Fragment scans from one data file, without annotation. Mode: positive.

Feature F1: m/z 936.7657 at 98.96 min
(46.0657 293)
(83.0853 172)
(93.0706 174)
(95.0855 293)
(121.1014 205)
(145.1010 204)
(161.1320 247)
(173.1331 195)
(199.1484 240)
(201.1648 172)
(211.1463 180)
(213.1635 218)
(225.1630 237)
(265.1952 394)
(267.2108 433)
(283.2050 947)
(285.2207 303)
(291.2111 833)
(309.2217 2163)
(313.2750 365)
(337.2735 497)
(339.2906 464)
(573.4885 493)
(575.5030 9999)
(576.5067 1198)
(599.5026 1243)
(601.5189 3029)
(602.5231 386)
(619.4699 975)
(621.4859 1250)
(622.4915 198)
(623.5021 242)
(645.4863 718)
(647.5068 251)
(901.7264 6035)
(902.7281 1067)

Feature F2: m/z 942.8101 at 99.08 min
(46.0655 9999)
(47.0627 168)
(74.0966 292)
(86.0960 137)
(121.0986 143)
(184.0728 4399)
(185.0759 585)
(243.2116 166)
(261.2204 392)
(361.1761 115)
(577.5117 130)
(597.4861 768)
(598.4894 153)
(599.5012 591)
(601.5184 622)
(611.4607 108)
(658.2253 111)
(685.5549 147)
(686.5656 145)
(701.4606 109)
(861.7316 117)
(879.7405 2014)
(880.7440 613)
(907.7558 113)
(924.7937 220)
(942.8065 5615)

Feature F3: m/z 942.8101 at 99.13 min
(45.0452 133)
(46.0656 9999)
(74.0963 319)
(86.0955 115)
(121.1019 168)
(147.1143 144)
(184.0733 2358)
(185.0749 319)
(243.2103 172)
(261.2216 402)
(337.2725 213)
(597.4856 690)
(599.5026 598)
(601.5189 477)
(686.5614 117)
(700.4683 107)
(861.7260 198)
(879.7379 1855)
(880.7453 466)
(924.7978 175)
(942.8071 4077)

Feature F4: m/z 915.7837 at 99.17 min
(46.0655 253)
(123.1163 100)
(149.1317 113)
(163.1485 126)
(243.2100 282)
(244.2125 147)
(261.2208 1001)
(262.2242 570)
(597.4864 793)
(598.4888 1640)
(599.4982 629)
(600.5053 1039)
(601.5158 398)
(602.5206 776)
(603.5291 100)
(768.6224 109)
(862.7355 258)
(879.7439 107)
(880.7457 9999)
(881.7478 1133)

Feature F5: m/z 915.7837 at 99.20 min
(46.0652 352)
(163.1491 127)
(243.2109 236)
(244.2143 155)
(259.2073 104)
(261.2209 1136)
(262.2252 475)
(339.2876 112)
(340.2908 132)
(597.4868 674)
(598.4902 1686)
(599.4995 571)
(600.5066 1273)
(601.5173 359)
(602.5222 785)
(862.7351 301)
(880.7459 9999)
(881.7481 1054)

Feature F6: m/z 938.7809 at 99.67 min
(46.0658 344)
(95.0855 423)
(133.1011 191)
(135.1152 198)
(173.1325 246)
(175.1483 184)
(199.1473 242)
(201.1642 257)
(213.1633 417)
(267.2090 340)
(285.2206 904)
(293.2267 625)
(309.2198 379)
(310.2243 179)
(311.2379 1953)
(312.2429 189)
(313.2728 515)
(337.2727 200)
(339.2879 344)
(367.2631 227)
(573.4842 252)
(575.5013 2658)
(576.5024 1080)
(577.5100 975)
(599.5006 215)
(601.5180 3327)
(602.5211 449)
(621.4871 875)
(623.5010 2167)
(624.5045 336)
(625.5204 234)
(647.5013 1753)
(649.5152 481)
(885.7271 290)
(903.7408 9999)
(904.7421 1853)

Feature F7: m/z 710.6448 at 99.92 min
(46.0656 9999)
(121.1001 106)
(135.1164 156)
(147.1168 225)
(161.1314 141)
(343.2219 173)
(367.3350 196)
(369.3520 3906)
(370.3534 370)
(409.3322 145)
(411.3454 276)
(437.3600 170)
(605.5491 127)

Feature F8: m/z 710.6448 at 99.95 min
(46.0655 9999)
(135.1173 156)
(161.1318 157)
(175.1469 118)
(343.2221 311)
(367.3342 294)
(369.3508 3349)
(370.3537 502)
(409.3309 156)
(411.3468 145)
(710.6409 120)

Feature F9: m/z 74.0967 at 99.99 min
(42.0338 330)
(44.0498 3632)
(45.0575 707)
(46.0655 9999)
(74.0960 1225)

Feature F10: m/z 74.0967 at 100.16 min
(44.0499 2605)
(45.0571 566)
(46.0652 9999)
(57.0437 314)
(57.9345 266)
(74.0965 2160)

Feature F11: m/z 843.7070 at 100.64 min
(55.0534 300)
(81.0328 175)
(81.0691 190)
(83.0852 156)
(93.0695 317)
(97.1012 165)
(100.1133 203)
(107.0855 312)
(109.1018 219)
(121.1021 177)
(123.1155 155)
(151.1127 186)
(161.1306 334)
(177.1254 178)
(179.1432 1942)
(184.0730 226)
(199.1488 232)
(231.2095 175)
(233.2261 210)
(243.2106 205)
(277.2169 6865)
(278.2189 438)
(311.2530 266)
(369.3500 553)
(549.4872 9999)
(550.4891 1365)
(561.4495 4462)
(562.4550 467)
(587.4653 4045)
(588.4678 762)
(589.4827 2163)
(590.4802 239)
(615.4965 4731)
(616.5057 683)
(641.5229 180)
(843.7116 1197)

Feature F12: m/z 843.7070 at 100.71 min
(57.0691 162)
(67.0535 194)
(95.0845 225)
(99.0817 170)
(100.1119 184)
(121.1002 227)
(135.1166 136)
(141.0902 128)
(149.1327 427)
(151.1117 314)
(151.1460 152)
(175.1474 131)
(177.1253 235)
(179.1432 2053)
(184.0710 195)
(207.1389 173)
(221.1543 158)
(259.2100 165)
(277.2165 7748)
(278.2198 294)
(285.2476 286)
(295.2276 131)
(339.2904 225)
(351.2511 126)
(369.3493 558)
(549.4861 9999)
(550.4921 1417)
(561.4508 2756)
(562.4547 333)
(587.4675 4907)
(588.4682 463)
(589.4832 2661)
(590.4833 500)
(615.4978 4443)
(616.5003 786)
(843.7143 837)

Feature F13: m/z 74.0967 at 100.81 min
(44.0496 3015)
(45.0572 291)
(46.0655 9999)
(74.0965 2502)

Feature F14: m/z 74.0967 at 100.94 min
(41.0390 208)
(43.0144 185)
(44.0501 3215)
(45.0576 713)
(46.0655 9999)
(57.9351 106)
(74.0964 1881)

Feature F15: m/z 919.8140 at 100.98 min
(46.0655 9999)
(47.0681 485)
(71.0859 135)
(243.2103 267)
(244.2143 209)
(261.2205 862)
(262.2244 424)
(339.2867 190)
(573.4910 711)
(574.4893 668)
(575.4988 108)
(576.5064 171)
(577.5204 402)
(578.5249 695)
(599.5023 435)
(600.5045 1144)
(601.5103 133)
(615.4915 119)
(637.2338 135)
(663.4831 146)
(838.7324 130)
(856.7462 2293)
(857.7437 208)
(884.7627 354)
(901.8054 252)
(919.8066 2854)

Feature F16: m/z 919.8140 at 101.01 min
(46.0655 9999)
(47.0693 418)
(85.0647 104)
(149.1301 109)
(243.2123 187)
(261.2207 639)
(262.2242 503)
(573.4849 339)
(574.4902 640)
(575.4974 130)
(577.5165 429)
(578.5225 739)
(599.4997 250)
(600.5055 905)
(601.5065 120)
(677.4755 108)
(838.7288 181)
(856.7444 1532)
(857.7480 220)
(884.7709 210)
(901.8007 227)
(919.8099 2644)

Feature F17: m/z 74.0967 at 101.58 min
(44.0498 3469)
(45.0577 315)
(46.0656 9999)
(56.9347 106)
(74.0967 2395)

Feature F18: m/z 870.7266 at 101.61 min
(79.0548 274)
(81.0695 415)
(93.0701 269)
(95.0860 436)
(107.0857 635)
(121.0997 315)
(135.1159 293)
(136.1211 483)
(141.0909 256)
(143.0818 268)
(149.1307 682)
(177.1250 399)
(179.1431 4743)
(180.1471 1878)
(222.1569 453)
(236.1707 346)
(259.2029 444)
(277.2160 9999)
(278.2193 5610)
(279.2193 329)
(295.2259 267)
(339.2924 314)
(575.4988 4433)
(576.5058 9647)
(577.5079 791)
(587.4653 1627)
(588.4700 4067)
(589.4818 2895)
(590.4846 4382)
(591.4829 282)
(613.4824 2654)
(614.4852 5527)
(615.4980 2184)
(616.4984 5063)
(617.5023 366)
(870.7195 2267)

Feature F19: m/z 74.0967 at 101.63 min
(44.0499 1942)
(45.0578 310)
(46.0654 9999)
(57.9351 130)
(74.0970 2241)

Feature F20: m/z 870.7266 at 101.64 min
(71.0846 171)
(81.0695 238)
(93.0696 205)
(95.0853 393)
(99.0818 336)
(105.0697 253)
(107.0470 144)
(107.0858 417)
(109.1009 169)
(121.1008 361)
(133.0990 182)
(135.1169 582)
(136.1208 142)
(137.0944 156)
(151.1124 421)
(179.1430 4743)
(180.1453 1455)
(259.2058 287)
(277.2157 9999)
(278.2198 3713)
(295.2281 176)
(351.2551 252)
(352.2530 163)
(575.5011 3181)
(576.5055 7226)
(577.5085 716)
(587.4680 1450)
(588.4705 2656)
(589.4778 1858)
(590.4841 3859)
(591.4785 367)
(613.4828 1734)
(614.4848 4543)
(615.4924 1382)
(616.5003 3674)
(870.7188 1213)

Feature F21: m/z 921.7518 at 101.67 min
(301.2152 57)
(319.2219 80)
(639.4860 92)
(921.7499 9999)

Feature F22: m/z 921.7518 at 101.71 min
(639.4957 140)
(921.7498 9999)

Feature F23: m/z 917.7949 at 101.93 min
(46.0653 235)
(67.0549 128)
(95.0851 111)
(243.2103 558)
(244.2126 217)
(261.2212 1712)
(262.2245 881)
(317.2465 170)
(318.2481 111)
(339.2885 319)
(340.2921 164)
(526.4681 102)
(575.4970 146)
(579.5240 107)
(598.4904 243)
(599.5021 1885)
(600.5047 4243)
(601.5123 494)
(602.5193 447)
(603.5325 1180)
(604.5360 2186)
(605.5422 186)
(618.5117 142)
(864.7477 823)
(865.7554 121)
(881.7546 109)
(882.7609 9999)
(883.7632 1246)
(917.7859 112)

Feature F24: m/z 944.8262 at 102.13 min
(46.0655 9999)
(47.0686 172)
(74.0965 286)
(100.1121 144)
(243.2069 178)
(261.2206 779)
(339.2864 159)
(597.4812 103)
(599.5015 1379)
(600.5087 259)
(601.5170 139)
(603.5338 884)
(604.5384 144)
(863.7469 283)
(881.7581 2156)
(882.7612 418)
(909.7719 151)
(926.8154 186)
(944.8222 2964)

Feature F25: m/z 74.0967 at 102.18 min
(44.0502 4619)
(45.0583 533)
(46.0654 9999)
(57.9334 172)
(58.0654 149)
(74.0966 1775)

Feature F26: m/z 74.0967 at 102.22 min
(44.0496 3112)
(46.0656 9999)
(46.1036 122)
(58.0282 193)
(74.0966 2522)

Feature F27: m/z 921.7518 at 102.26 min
(46.0653 428)
(83.0864 66)
(201.1269 53)
(277.2137 69)
(577.5181 68)
(603.5278 65)
(639.4894 128)
(921.7493 9999)

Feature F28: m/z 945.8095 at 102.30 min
(46.0657 9999)
(47.0674 117)
(74.0969 418)
(75.0992 138)
(85.0620 136)
(100.1124 414)
(149.1296 114)
(177.1622 231)
(212.1504 158)
(243.2087 260)
(261.2226 682)
(262.2239 274)
(335.2563 116)
(340.2874 199)
(343.2210 179)
(508.4388 119)
(579.5212 142)
(598.4833 405)
(599.5002 326)
(600.5052 540)
(601.5112 322)
(602.5276 334)
(603.5315 510)
(604.5327 469)
(626.5203 208)
(632.4904 186)
(643.5522 170)
(689.5133 173)
(864.7466 217)
(882.7591 3039)
(883.7629 349)
(897.7168 114)
(910.7790 151)
(923.9861 118)
(927.8193 189)
(945.8193 4935)

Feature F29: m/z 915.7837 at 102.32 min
(46.0659 2456)
(81.0703 326)
(95.0858 333)
(201.1637 566)
(243.2098 654)
(261.2192 1664)
(267.2101 635)
(268.2150 327)
(277.2164 381)
(285.2205 2174)
(286.2250 1311)
(287.2336 314)
(313.2729 314)
(339.2872 629)
(575.5005 517)
(576.5035 835)
(577.5158 3423)
(578.5215 6132)
(579.5254 313)
(590.4852 315)
(597.4861 1910)
(598.4885 1337)
(599.5009 2563)
(601.5175 1052)
(603.5339 2384)
(613.4833 382)
(614.4841 713)
(623.5013 701)
(624.5039 1692)
(655.5630 885)
(656.5630 258)
(863.7422 660)
(870.7247 586)
(880.7442 9999)
(881.7551 9726)
(915.7780 1948)

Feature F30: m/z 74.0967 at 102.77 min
(44.0499 3545)
(45.0573 705)
(46.0654 9999)
(58.0654 146)
(61.8183 239)
(74.0959 1701)

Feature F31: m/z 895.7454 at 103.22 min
(67.0540 294)
(69.0690 129)
(74.0961 280)
(81.0693 142)
(93.0692 181)
(109.1004 192)
(121.0993 230)
(135.1161 207)
(149.1309 130)
(161.1297 149)
(179.1422 410)
(259.2048 121)
(265.2511 143)
(277.2154 4472)
(278.2212 292)
(319.2585 103)
(339.2880 106)
(351.2526 253)
(573.4812 128)
(575.5023 103)
(576.5012 110)
(578.5173 110)
(579.5263 124)
(589.4828 264)
(601.5182 5878)
(602.5227 834)
(603.5244 140)
(613.4824 9999)
(614.4844 1791)
(615.4984 6874)
(616.4993 969)
(633.5143 109)
(639.4973 322)
(895.7336 2085)

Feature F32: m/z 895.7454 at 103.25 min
(71.0500 108)
(74.0960 258)
(79.0537 139)
(82.0743 108)
(105.0696 141)
(121.1015 136)
(133.1025 142)
(135.1180 161)
(151.1112 323)
(161.1324 156)
(163.1484 120)
(179.1432 375)
(259.2074 145)
(275.2030 157)
(277.2159 4379)
(278.2201 219)
(337.2736 139)
(351.2505 213)
(580.5325 115)
(589.4821 401)
(601.5175 6064)
(602.5192 933)
(603.5326 169)
(613.4826 9999)
(614.4849 1523)
(615.4971 6865)
(616.5015 1247)
(639.4988 261)
(860.7613 164)

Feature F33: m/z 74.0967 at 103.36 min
(44.0502 3769)
(45.0573 429)
(46.0656 9999)
(58.0299 173)
(74.0965 2492)

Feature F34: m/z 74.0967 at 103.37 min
(42.0342 354)
(44.0499 3213)
(45.0575 709)
(46.0654 9999)
(56.9347 138)
(74.0963 2827)

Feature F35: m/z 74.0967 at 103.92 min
(42.0356 142)
(44.0500 2895)
(45.0576 925)
(46.0656 9999)
(74.0963 1745)

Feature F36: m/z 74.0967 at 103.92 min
(42.0338 192)
(44.0499 4377)
(45.0579 226)
(46.0361 105)
(46.0655 9999)
(74.0966 2451)

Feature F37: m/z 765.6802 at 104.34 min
(57.0695 399)
(71.0862 306)
(81.0697 371)
(83.0855 304)
(85.1007 237)
(95.0851 395)
(109.1006 316)
(123.1164 233)
(155.1435 260)
(245.2257 207)
(263.2362 615)
(264.2401 282)
(313.2718 243)
(465.3922 1428)
(466.3963 2417)
(467.4093 6093)
(468.4126 9999)
(469.4163 623)
(491.4088 5058)
(492.4124 9726)
(493.4180 771)
(494.4273 363)
(519.4390 522)
(520.4437 1176)
(522.4591 199)
(547.4701 371)
(548.4753 983)
(549.4826 274)
(550.4891 406)
(575.5029 2231)
(576.5057 7470)
(577.5118 861)
(578.5214 819)
(604.5366 490)
(748.6490 234)
(765.6779 2322)

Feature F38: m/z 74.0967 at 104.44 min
(42.0336 158)
(44.0499 2500)
(45.0577 349)
(46.0655 9999)
(58.0662 209)
(74.0966 2485)

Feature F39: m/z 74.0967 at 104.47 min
(41.0386 123)
(42.0329 107)
(44.0498 2461)
(45.0578 759)
(46.0655 9999)
(74.0967 1665)

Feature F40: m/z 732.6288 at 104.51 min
(46.0654 9999)
(47.0685 124)
(95.0849 169)
(119.0860 179)
(125.1318 127)
(135.1157 373)
(147.1158 191)
(149.1311 167)
(161.1328 154)
(184.0740 294)
(185.1300 125)
(187.1112 150)
(215.1786 134)
(233.2270 200)
(235.1659 127)
(243.2069 194)
(257.2241 141)
(301.2140 327)
(319.2265 1867)
(320.2320 103)
(369.3515 5922)
(370.3566 660)
(732.6245 580)

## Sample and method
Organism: Homo sapiens
MS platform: 6545 Q-TOF LC/MS
This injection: dose: 30 uL injection
Project: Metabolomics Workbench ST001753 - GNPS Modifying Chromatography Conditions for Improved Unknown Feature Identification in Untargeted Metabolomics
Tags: GNPS
